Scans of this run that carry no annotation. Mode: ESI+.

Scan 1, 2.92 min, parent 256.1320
109.101 [0.10]
145.068 [0.13]
146.069 [0.10]
151.010 [0.09]
165.074 [0.16]
165.092 [0.15]
180.049 [0.09]
208.096 [0.13]
242.099 [0.10]
256.131 [1.00]

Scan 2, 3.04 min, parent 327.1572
135.077 [0.09]
155.071 [0.10]
163.077 [0.11]
197.086 [0.14]
219.092 [0.07]
223.094 [0.18]
224.099 [0.11]
269.102 [0.12]
325.159 [0.10]
327.155 [1.00]

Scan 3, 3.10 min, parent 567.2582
223.093 [0.16]
257.077 [0.32]
263.120 [0.16]
285.106 [0.16]
287.125 [0.85]
299.146 [0.15]
303.121 [1.00]
305.136 [0.23]
329.179 [0.16]
565.278 [0.23]

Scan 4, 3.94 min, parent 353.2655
135.119 [0.07]
187.112 [0.09]
239.125 [0.13]
253.134 [0.08]
271.126 [0.10]
273.139 [0.12]
289.180 [0.11]
310.144 [0.07]
351.247 [0.23]
353.268 [1.00]

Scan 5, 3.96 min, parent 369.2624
206.080 [0.08]
209.996 [0.08]
229.120 [0.08]
279.148 [0.10]
293.175 [0.09]
295.187 [0.34]
321.201 [0.08]
351.251 [0.12]
367.233 [0.10]
369.260 [1.00]

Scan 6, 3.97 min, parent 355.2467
103.075 [0.41]
133.074 [0.23]
145.101 [0.25]
229.156 [0.23]
239.122 [0.41]
267.154 [0.23]
311.884 [0.28]
322.232 [0.23]
353.266 [0.43]
355.244 [1.00]

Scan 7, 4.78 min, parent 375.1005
163.072 [0.33]
192.068 [0.19]
223.096 [1.00]
248.983 [0.12]
252.135 [0.18]
253.127 [0.11]
317.222 [0.11]
367.223 [0.12]
373.099 [0.54]
375.099 [0.77]

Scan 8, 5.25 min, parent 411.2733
156.038 [0.16]
169.046 [0.16]
268.167 [0.18]
283.150 [0.17]
285.170 [0.12]
309.165 [0.12]
336.250 [0.17]
393.261 [0.15]
409.263 [0.14]
411.271 [1.00]

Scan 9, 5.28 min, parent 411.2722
156.039 [0.12]
268.161 [0.08]
283.150 [0.09]
309.166 [0.30]
324.979 [0.07]
336.249 [0.10]
388.894 [0.08]
393.258 [0.19]
409.292 [0.10]
411.273 [1.00]

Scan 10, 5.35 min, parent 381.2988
95.081 [0.05]
133.065 [0.05]
138.073 [0.04]
203.142 [0.04]
287.174 [0.04]
295.198 [0.05]
310.000 [0.04]
360.247 [0.04]
363.244 [0.05]
381.298 [1.00]

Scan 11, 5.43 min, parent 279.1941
110.072 [0.06]
137.060 [0.06]
183.131 [0.06]
209.154 [0.06]
216.090 [0.06]
221.093 [0.06]
240.909 [0.06]
277.176 [0.09]
277.220 [0.09]
279.192 [1.00]

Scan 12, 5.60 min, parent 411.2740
156.041 [0.16]
281.133 [0.88]
282.139 [0.08]
301.135 [0.12]
309.171 [0.12]
333.169 [0.09]
375.187 [0.10]
393.253 [0.11]
409.239 [0.09]
411.271 [1.00]

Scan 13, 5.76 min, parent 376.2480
99.041 [0.06]
109.101 [0.07]
137.099 [0.06]
229.750 [0.06]
265.254 [0.06]
290.177 [0.06]
351.174 [0.07]
374.211 [0.10]
374.663 [0.07]
376.246 [1.00]

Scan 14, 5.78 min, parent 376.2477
123.117 [0.03]
236.123 [0.03]
283.212 [0.03]
339.278 [0.03]
341.274 [0.03]
357.189 [0.04]
371.388 [0.03]
373.739 [0.03]
374.221 [0.03]
376.245 [1.00]

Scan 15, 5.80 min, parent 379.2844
181.127 [0.05]
205.090 [0.04]
220.052 [0.05]
267.209 [0.06]
297.921 [0.04]
310.666 [0.05]
376.251 [0.09]
377.165 [0.05]
377.252 [0.19]
379.281 [1.00]

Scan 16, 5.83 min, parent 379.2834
92.971 [0.04]
144.106 [0.04]
264.098 [0.05]
266.292 [0.05]
303.058 [0.04]
325.086 [0.04]
332.183 [0.04]
342.153 [0.04]
373.196 [0.04]
379.281 [1.00]

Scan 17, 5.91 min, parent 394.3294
183.098 [0.27]
225.143 [0.61]
226.151 [0.28]
241.139 [0.40]
277.141 [0.26]
283.186 [0.29]
295.186 [1.00]
364.283 [0.57]
365.292 [0.25]
379.281 [0.49]

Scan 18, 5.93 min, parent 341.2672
110.112 [0.02]
163.074 [0.02]
233.886 [0.02]
247.196 [0.02]
287.136 [0.02]
293.213 [0.02]
321.215 [0.02]
322.143 [0.02]
339.251 [0.05]
341.268 [1.00]

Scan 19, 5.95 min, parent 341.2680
138.154 [0.01]
226.091 [0.01]
246.889 [0.01]
262.138 [0.01]
282.187 [0.01]
299.148 [0.01]
325.219 [0.01]
339.248 [0.03]
339.284 [0.01]
341.267 [1.00]

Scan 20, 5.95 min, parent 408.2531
117.069 [0.07]
145.058 [0.07]
183.057 [0.07]
223.095 [0.07]
272.127 [0.07]
289.956 [0.07]
319.113 [0.07]
341.262 [0.07]
346.248 [0.07]
408.249 [1.00]

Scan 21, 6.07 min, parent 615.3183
243.113 [0.07]
249.149 [0.09]
253.108 [0.10]
305.134 [0.07]
329.179 [0.09]
463.241 [0.08]
502.243 [0.08]
598.306 [0.15]
612.313 [0.08]
615.313 [1.00]

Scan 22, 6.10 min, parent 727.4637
187.038 [0.12]
271.065 [0.12]
288.075 [0.10]
291.198 [0.10]
336.131 [0.11]
341.264 [0.16]
400.389 [0.13]
618.711 [0.12]
674.884 [0.11]
727.459 [1.00]

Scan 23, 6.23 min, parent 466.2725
98.976 [0.06]
107.086 [0.06]
155.100 [0.08]
228.993 [0.06]
235.130 [0.06]
277.148 [0.06]
313.260 [0.06]
333.240 [0.06]
397.139 [0.06]
466.271 [1.00]

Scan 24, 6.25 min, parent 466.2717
212.066 [0.01]
258.999 [0.01]
350.185 [0.01]
365.156 [0.01]
388.097 [0.02]
390.093 [0.01]
409.187 [0.01]
463.299 [0.01]
464.299 [0.01]
466.270 [1.00]

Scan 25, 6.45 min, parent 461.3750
151.071 [0.08]
181.100 [0.09]
211.056 [0.13]
255.049 [0.08]
269.161 [0.08]
360.990 [0.08]
374.324 [0.08]
403.365 [0.31]
404.369 [0.10]
461.374 [1.00]

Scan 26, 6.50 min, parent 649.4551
168.084 [0.08]
253.110 [0.07]
262.176 [0.09]
293.076 [0.07]
347.207 [0.07]
355.282 [0.10]
466.868 [0.12]
484.852 [0.07]
646.847 [0.08]
649.447 [1.00]

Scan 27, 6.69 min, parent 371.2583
184.123 [0.05]
194.063 [0.04]
270.314 [0.07]
289.144 [0.05]
322.682 [0.05]
339.911 [0.04]
340.373 [0.04]
343.173 [0.05]
369.256 [0.19]
371.255 [1.00]

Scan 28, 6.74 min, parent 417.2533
257.180 [0.12]
273.172 [0.13]
275.193 [0.17]
355.271 [0.10]
371.267 [0.13]
372.254 [0.13]
383.331 [0.11]
389.253 [0.14]
401.344 [0.28]
417.253 [1.00]

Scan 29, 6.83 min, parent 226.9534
95.086 [0.08]
177.115 [0.09]
186.126 [1.00]
195.132 [0.80]
196.135 [0.19]
204.135 [0.35]
205.141 [0.13]
207.054 [0.13]
208.185 [0.08]
213.154 [0.09]

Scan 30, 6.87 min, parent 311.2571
101.004 [0.05]
134.105 [0.04]
135.047 [0.04]
238.954 [0.05]
261.172 [0.04]
262.899 [0.04]
292.126 [0.04]
309.124 [0.06]
309.205 [0.12]
311.255 [1.00]

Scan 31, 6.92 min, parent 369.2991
57.013 [0.02]
152.993 [0.02]
173.060 [0.02]
189.160 [0.03]
304.866 [0.02]
326.092 [0.02]
341.962 [0.02]
347.238 [0.02]
367.280 [0.09]
369.298 [1.00]

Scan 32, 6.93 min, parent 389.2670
127.145 [0.09]
262.176 [0.15]
271.157 [0.21]
289.174 [0.09]
302.203 [0.20]
306.157 [0.10]
311.259 [0.12]
321.175 [0.09]
387.246 [0.11]
389.265 [1.00]

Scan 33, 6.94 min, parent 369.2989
103.053 [0.02]
135.102 [0.02]
298.055 [0.02]
301.173 [0.02]
304.908 [0.02]
336.884 [0.02]
337.311 [0.02]
366.941 [0.02]
367.280 [0.17]
369.299 [1.00]

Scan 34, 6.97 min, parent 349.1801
58.064 [0.09]
131.086 [0.09]
133.086 [0.18]
147.081 [0.08]
151.096 [1.00]
300.859 [0.08]
333.299 [0.77]
334.306 [0.15]
347.258 [0.11]
349.177 [0.54]

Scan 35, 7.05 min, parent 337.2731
131.018 [0.07]
145.013 [0.07]
224.915 [0.12]
239.160 [0.07]
258.286 [0.08]
259.207 [0.07]
313.182 [0.08]
313.901 [0.07]
319.259 [0.08]
337.272 [1.00]

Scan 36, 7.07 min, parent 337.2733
99.079 [0.07]
183.219 [0.07]
191.190 [0.07]
209.039 [0.06]
235.129 [0.07]
242.973 [0.08]
281.238 [0.06]
297.735 [0.07]
335.224 [0.06]
337.270 [1.00]

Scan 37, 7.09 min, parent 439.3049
169.047 [0.26]
212.101 [0.32]
229.095 [0.11]
241.100 [0.11]
296.120 [0.07]
337.267 [0.08]
362.171 [0.07]
421.292 [0.09]
437.321 [0.08]
439.302 [1.00]

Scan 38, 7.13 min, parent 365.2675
151.096 [0.44]
186.998 [0.29]
214.115 [0.24]
286.315 [0.24]
308.247 [0.29]
319.890 [0.24]
344.743 [0.23]
347.317 [0.36]
348.313 [0.36]
365.267 [1.00]

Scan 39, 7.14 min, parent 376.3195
143.087 [0.07]
143.977 [0.07]
249.184 [0.07]
311.255 [0.10]
337.775 [0.07]
346.228 [0.10]
351.243 [0.08]
358.341 [0.07]
374.225 [0.17]
376.318 [1.00]

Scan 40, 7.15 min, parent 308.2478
131.001 [0.11]
164.116 [0.05]
173.118 [0.05]
182.131 [0.04]
185.035 [0.05]
191.131 [0.05]
210.137 [0.04]
253.188 [0.06]
290.191 [0.04]
308.247 [1.00]

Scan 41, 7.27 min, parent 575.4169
109.066 [0.10]
185.127 [0.09]
278.153 [0.10]
370.682 [0.10]
433.315 [0.10]
436.748 [0.10]
513.127 [0.10]
561.544 [0.10]
571.321 [0.10]
575.413 [1.00]

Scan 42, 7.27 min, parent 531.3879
165.089 [0.08]
183.015 [0.07]
225.044 [0.07]
270.158 [0.08]
366.281 [0.08]
381.093 [0.08]
387.688 [0.08]
426.682 [0.08]
529.378 [0.07]
531.385 [1.00]

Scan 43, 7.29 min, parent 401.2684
135.079 [0.09]
278.179 [0.09]
282.103 [0.09]
296.202 [0.09]
317.232 [0.09]
352.655 [0.09]
373.233 [0.14]
399.232 [0.10]
399.307 [0.72]
401.264 [1.00]

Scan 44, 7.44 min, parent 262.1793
132.987 [0.08]
133.067 [0.08]
214.129 [0.07]
218.085 [0.08]
219.096 [0.10]
222.139 [0.08]
233.144 [0.09]
240.137 [0.08]
242.937 [0.07]
262.178 [1.00]

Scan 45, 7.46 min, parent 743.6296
262.177 [0.06]
352.319 [0.06]
369.301 [0.14]
370.301 [0.07]
374.302 [1.00]
375.303 [0.14]
376.314 [0.10]
392.314 [0.07]
393.317 [0.06]
707.433 [0.05]

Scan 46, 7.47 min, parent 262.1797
131.046 [0.09]
177.121 [0.10]
205.096 [0.09]
219.103 [0.08]
228.098 [0.09]
237.116 [0.08]
238.119 [0.08]
259.279 [0.09]
260.286 [0.11]
262.178 [1.00]

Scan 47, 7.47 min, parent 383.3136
186.125 [0.07]
209.149 [0.06]
219.100 [0.06]
259.131 [0.07]
267.828 [0.06]
308.244 [0.07]
340.878 [0.06]
372.805 [0.06]
380.224 [0.08]
383.312 [1.00]

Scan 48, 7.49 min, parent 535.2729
158.994 [0.07]
231.098 [0.07]
241.181 [0.06]
280.029 [0.07]
337.276 [0.14]
338.280 [0.07]
369.293 [0.08]
508.270 [0.08]
533.328 [0.15]
535.271 [1.00]

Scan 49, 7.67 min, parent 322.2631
129.089 [0.05]
135.082 [0.05]
171.122 [0.05]
180.126 [0.06]
189.131 [0.12]
198.141 [0.05]
217.136 [0.04]
299.244 [0.05]
303.200 [0.04]
322.260 [1.00]

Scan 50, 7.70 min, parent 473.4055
160.952 [0.05]
171.118 [0.08]
180.128 [0.09]
198.135 [0.05]
217.143 [0.06]
322.262 [1.00]
322.763 [0.37]
323.262 [0.19]
471.331 [0.11]
473.405 [0.08]

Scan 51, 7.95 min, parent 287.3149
120.088 [0.16]
123.115 [0.18]
133.168 [0.21]
176.938 [0.19]
216.105 [0.18]
220.933 [0.43]
225.133 [0.17]
264.716 [0.16]
285.178 [0.18]
287.315 [1.00]

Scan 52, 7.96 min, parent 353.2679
97.967 [0.11]
247.096 [0.14]
284.808 [0.11]
285.174 [0.10]
302.172 [0.10]
332.245 [0.11]
335.290 [0.16]
336.289 [0.16]
351.286 [0.51]
353.267 [1.00]

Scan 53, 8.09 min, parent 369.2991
133.065 [0.06]
163.157 [0.06]
231.173 [0.05]
263.158 [0.06]
265.247 [0.09]
290.082 [0.05]
331.299 [0.06]
339.238 [0.08]
348.916 [0.06]
369.297 [1.00]

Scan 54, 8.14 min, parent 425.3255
98.036 [0.05]
128.043 [0.07]
129.049 [0.04]
145.047 [0.04]
157.048 [0.03]
288.922 [0.07]
303.266 [0.07]
354.264 [0.03]
407.314 [0.07]
425.324 [1.00]

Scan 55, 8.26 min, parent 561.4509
226.952 [0.03]
349.128 [0.03]
359.245 [0.04]
383.225 [0.03]
460.227 [0.03]
484.204 [0.03]
535.313 [0.03]
542.317 [0.03]
559.387 [0.21]
561.447 [1.00]

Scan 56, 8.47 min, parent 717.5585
317.232 [0.07]
355.250 [0.43]
356.252 [0.10]
373.263 [0.29]
374.265 [0.17]
401.257 [1.00]
402.262 [0.34]
419.266 [0.10]
671.553 [0.07]
717.557 [0.14]

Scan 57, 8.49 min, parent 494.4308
178.130 [0.06]
187.134 [0.12]
196.138 [0.06]
205.144 [0.04]
336.279 [1.00]
336.780 [0.55]
337.280 [0.11]
355.253 [0.04]
373.260 [0.04]
494.427 [0.03]

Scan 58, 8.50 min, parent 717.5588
299.223 [0.06]
355.252 [0.39]
356.256 [0.06]
373.261 [0.31]
401.256 [1.00]
402.257 [0.29]
403.258 [0.06]
419.265 [0.11]
671.547 [0.07]
717.549 [0.14]

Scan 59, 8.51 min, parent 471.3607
336.276 [0.04]
339.287 [0.09]
345.230 [0.05]
423.239 [0.29]
424.246 [0.07]
425.246 [0.04]
468.331 [0.04]
468.550 [0.04]
469.381 [0.05]
471.364 [1.00]

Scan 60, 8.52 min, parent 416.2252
128.962 [0.10]
158.936 [0.08]
165.906 [0.08]
299.231 [0.08]
339.286 [1.00]
340.290 [0.14]
370.215 [0.11]
373.266 [0.11]
395.340 [0.10]
398.230 [0.10]

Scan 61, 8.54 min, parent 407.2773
160.110 [0.11]
257.876 [0.13]
336.770 [0.11]
339.288 [1.00]
340.289 [0.32]
362.262 [0.11]
366.742 [0.11]
387.806 [0.12]
397.301 [0.13]
405.192 [0.12]

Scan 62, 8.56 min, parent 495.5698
112.990 [0.15]
187.134 [0.29]
205.146 [0.14]
224.152 [0.24]
336.280 [1.00]
336.779 [0.30]
337.280 [0.20]
338.283 [0.18]
493.450 [0.15]
495.568 [0.36]

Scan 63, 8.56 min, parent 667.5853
268.969 [0.11]
339.286 [1.00]
340.295 [0.15]
341.296 [0.12]
342.282 [0.15]
348.260 [0.19]
349.272 [0.14]
351.288 [0.98]
352.288 [0.46]
353.296 [0.12]

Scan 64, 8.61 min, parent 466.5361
178.129 [0.05]
241.273 [0.04]
309.216 [0.09]
336.278 [0.05]
371.234 [0.05]
423.239 [0.26]
424.239 [0.07]
445.065 [0.04]
449.794 [0.05]
466.535 [1.00]

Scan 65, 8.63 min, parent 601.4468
142.084 [0.06]
223.030 [0.03]
257.173 [0.03]
352.674 [0.03]
387.300 [0.03]
460.672 [0.04]
463.415 [0.03]
529.436 [0.03]
597.845 [0.03]
601.444 [1.00]

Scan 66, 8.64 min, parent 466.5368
113.938 [0.08]
196.148 [0.10]
243.290 [0.08]
256.166 [0.08]
311.719 [0.09]
339.775 [0.10]
406.173 [0.09]
423.239 [0.11]
463.916 [0.09]
466.535 [1.00]

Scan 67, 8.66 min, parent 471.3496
313.239 [0.04]
339.283 [0.06]
358.276 [0.04]
372.121 [0.04]
405.153 [0.06]
423.234 [0.11]
424.245 [0.06]
452.227 [0.05]
468.543 [0.06]
471.348 [1.00]

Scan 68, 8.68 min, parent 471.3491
277.174 [0.10]
348.660 [0.08]
419.306 [0.08]
423.238 [0.30]
424.228 [0.10]
433.308 [0.14]
434.310 [0.08]
468.538 [0.16]
469.537 [0.09]
471.352 [1.00]

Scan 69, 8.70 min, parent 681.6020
168.911 [0.03]
183.058 [0.03]
300.117 [0.03]
313.267 [0.03]
331.375 [0.03]
339.283 [0.43]
340.290 [0.10]
365.303 [1.00]
366.307 [0.27]
367.317 [0.03]

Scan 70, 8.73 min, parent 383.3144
173.096 [0.05]
294.068 [0.05]
295.192 [0.10]
313.203 [0.08]
325.215 [0.04]
360.249 [0.07]
365.758 [0.04]
374.261 [0.05]
381.299 [0.13]
383.312 [1.00]

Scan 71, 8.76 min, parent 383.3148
88.908 [0.02]
134.100 [0.03]
201.189 [0.03]
218.193 [0.02]
295.192 [0.03]
313.208 [0.02]
328.280 [0.03]
331.208 [0.05]
381.300 [0.11]
383.312 [1.00]

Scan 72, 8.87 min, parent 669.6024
106.102 [0.08]
219.032 [0.09]
293.029 [0.08]
339.285 [0.88]
340.288 [0.33]
353.300 [1.00]
353.346 [0.08]
354.307 [0.24]
623.349 [0.09]
651.305 [0.08]

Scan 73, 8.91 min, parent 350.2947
149.014 [0.28]
157.846 [0.30]
165.094 [0.28]
249.049 [0.25]
253.146 [0.23]
293.881 [0.27]
302.158 [0.25]
308.285 [0.37]
336.303 [0.24]
350.290 [1.00]

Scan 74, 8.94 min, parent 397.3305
191.110 [0.03]
272.020 [0.02]
317.172 [0.02]
341.237 [0.02]
343.281 [0.04]
343.783 [0.02]
344.059 [0.02]
381.316 [0.02]
395.289 [0.03]
397.329 [1.00]

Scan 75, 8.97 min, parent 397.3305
206.875 [0.04]
250.168 [0.04]
342.293 [0.06]
343.792 [0.07]
350.312 [0.04]
350.792 [0.06]
381.310 [0.06]
395.341 [0.04]
395.375 [0.03]
397.328 [1.00]

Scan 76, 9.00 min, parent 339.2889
97.065 [0.08]
206.068 [0.06]
227.135 [0.09]
298.158 [0.07]
300.865 [0.07]
312.323 [0.07]
324.663 [0.08]
337.249 [0.07]
337.306 [0.06]
339.286 [1.00]

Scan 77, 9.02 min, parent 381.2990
48.939 [0.04]
109.102 [0.08]
178.107 [0.03]
299.259 [0.04]
338.341 [0.04]
357.794 [0.03]
364.287 [0.06]
378.788 [0.06]
379.271 [0.06]
381.297 [1.00]

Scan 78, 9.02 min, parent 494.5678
135.121 [0.06]
220.949 [0.06]
226.955 [0.10]
242.282 [0.09]
315.310 [0.06]
324.096 [0.05]
332.350 [0.06]
356.913 [0.06]
418.267 [0.06]
494.564 [1.00]

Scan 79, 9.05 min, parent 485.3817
118.983 [0.06]
181.050 [0.08]
185.127 [0.06]
295.186 [0.06]
353.299 [0.08]
443.246 [0.06]
444.284 [0.06]
452.397 [0.07]
482.534 [0.06]
485.378 [1.00]

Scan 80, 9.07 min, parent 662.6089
306.094 [0.05]
320.869 [0.05]
331.316 [0.10]
332.290 [0.29]
333.247 [0.05]
333.304 [0.05]
334.301 [0.06]
353.302 [1.00]
354.304 [0.22]
355.312 [0.05]

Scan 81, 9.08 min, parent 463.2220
145.099 [0.40]
166.103 [0.25]
257.224 [0.29]
343.337 [0.37]
353.300 [1.00]
385.341 [0.42]
427.357 [0.38]
445.365 [0.56]
461.217 [0.36]
463.217 [0.51]

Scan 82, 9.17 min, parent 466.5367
158.885 [0.04]
191.113 [0.04]
226.955 [0.06]
248.176 [0.05]
353.300 [0.05]
425.344 [0.09]
430.361 [0.04]
446.369 [0.06]
463.373 [0.06]
466.533 [1.00]

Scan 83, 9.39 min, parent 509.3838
315.081 [0.01]
351.248 [0.02]
379.336 [0.02]
382.299 [0.02]
418.977 [0.02]
487.403 [0.02]
488.423 [0.02]
497.382 [0.02]
504.356 [0.01]
509.381 [1.00]

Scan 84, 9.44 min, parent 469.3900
96.091 [0.04]
121.100 [0.09]
233.126 [0.06]
242.287 [0.04]
308.330 [0.05]
427.366 [0.04]
465.227 [0.04]
466.533 [1.00]
467.536 [0.84]
469.389 [0.44]

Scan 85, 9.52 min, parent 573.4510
195.060 [0.06]
207.102 [0.06]
225.080 [0.07]
226.960 [0.08]
278.183 [0.07]
291.158 [0.07]
493.256 [0.08]
567.366 [0.07]
569.017 [0.07]
573.444 [1.00]

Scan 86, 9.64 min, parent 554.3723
208.139 [0.12]
252.771 [0.11]
269.298 [0.11]
379.792 [0.12]
402.319 [0.12]
487.226 [0.13]
493.560 [0.12]
515.455 [0.11]
551.378 [0.16]
554.369 [1.00]

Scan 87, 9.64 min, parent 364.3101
158.966 [0.12]
192.141 [0.21]
201.149 [0.12]
210.154 [0.11]
226.951 [0.34]
238.161 [0.13]
308.725 [0.11]
362.196 [0.10]
362.242 [0.11]
364.309 [1.00]

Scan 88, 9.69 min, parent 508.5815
151.157 [0.10]
168.085 [0.10]
199.123 [0.08]
226.951 [0.17]
385.243 [0.09]
444.062 [0.09]
460.156 [0.11]
469.795 [0.12]
506.554 [0.12]
508.581 [1.00]

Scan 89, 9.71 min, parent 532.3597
158.963 [0.09]
226.952 [0.07]
270.282 [0.07]
298.185 [0.08]
367.317 [0.07]
440.796 [0.07]
471.804 [0.09]
529.419 [0.09]
530.421 [0.23]
532.356 [1.00]

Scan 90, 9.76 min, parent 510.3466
204.922 [0.09]
228.127 [0.09]
271.321 [0.09]
309.860 [0.08]
343.798 [0.10]
469.366 [0.08]
507.379 [0.08]
508.370 [0.09]
508.580 [1.00]
510.343 [0.46]

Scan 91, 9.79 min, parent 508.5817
226.953 [0.08]
256.302 [0.05]
276.165 [0.05]
438.397 [0.08]
457.355 [0.05]
467.355 [0.08]
474.266 [0.05]
505.358 [0.05]
505.458 [0.11]
508.581 [1.00]

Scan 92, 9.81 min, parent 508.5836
158.074 [0.07]
195.107 [0.10]
226.946 [0.08]
372.313 [0.08]
397.361 [0.07]
469.373 [0.08]
501.116 [0.07]
505.456 [0.15]
506.461 [0.16]
508.581 [1.00]

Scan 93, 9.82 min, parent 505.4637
184.890 [0.75]
254.246 [0.68]
256.302 [1.00]
291.178 [0.66]
353.250 [0.80]
358.273 [0.89]
368.311 [0.90]
394.344 [0.72]
435.373 [0.72]
503.375 [0.86]

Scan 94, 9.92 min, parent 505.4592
172.798 [0.34]
177.118 [0.32]
184.892 [0.31]
256.309 [0.47]
277.148 [0.31]
289.039 [0.29]
302.206 [0.26]
367.311 [0.28]
503.357 [0.44]
505.460 [1.00]

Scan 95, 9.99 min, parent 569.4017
158.963 [0.16]
226.952 [0.31]
227.952 [0.14]
293.203 [0.09]
362.926 [0.23]
430.914 [0.12]
566.586 [0.10]
567.300 [0.10]
567.383 [0.10]
569.403 [1.00]

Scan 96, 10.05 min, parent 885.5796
301.143 [0.04]
413.266 [0.27]
414.271 [0.09]
415.277 [0.05]
494.568 [0.23]
495.300 [1.00]
495.569 [0.12]
496.304 [0.32]
497.309 [0.07]
885.581 [0.04]

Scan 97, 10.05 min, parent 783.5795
281.169 [0.13]
311.254 [0.08]
380.465 [0.06]
393.298 [1.00]
394.296 [0.14]
395.310 [0.06]
413.269 [0.67]
414.273 [0.09]
415.277 [0.08]
781.541 [0.08]

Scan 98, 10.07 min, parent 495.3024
158.963 [0.11]
226.953 [0.10]
242.279 [0.04]
360.324 [0.06]
453.371 [0.06]
454.367 [0.03]
491.908 [0.03]
492.547 [0.05]
493.558 [0.05]
495.298 [1.00]

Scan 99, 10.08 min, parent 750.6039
301.143 [0.07]
302.143 [0.03]
360.322 [0.03]
413.267 [1.00]
414.269 [0.20]
415.272 [0.06]
431.275 [0.03]
709.380 [0.11]
710.383 [0.06]
711.384 [0.07]

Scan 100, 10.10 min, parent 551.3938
166.058 [0.07]
192.111 [0.08]
193.087 [0.10]
210.120 [0.07]
276.099 [0.07]
493.347 [0.17]
494.357 [0.10]
522.184 [0.07]
533.377 [0.10]
551.393 [1.00]

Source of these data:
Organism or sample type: Cyanobacteria
MS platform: maXis
Preparation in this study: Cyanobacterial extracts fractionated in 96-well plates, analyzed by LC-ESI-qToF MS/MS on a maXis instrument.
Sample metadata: method: LC-ESI-qToF MS/MS, maXis
Project: Cyanobacteria
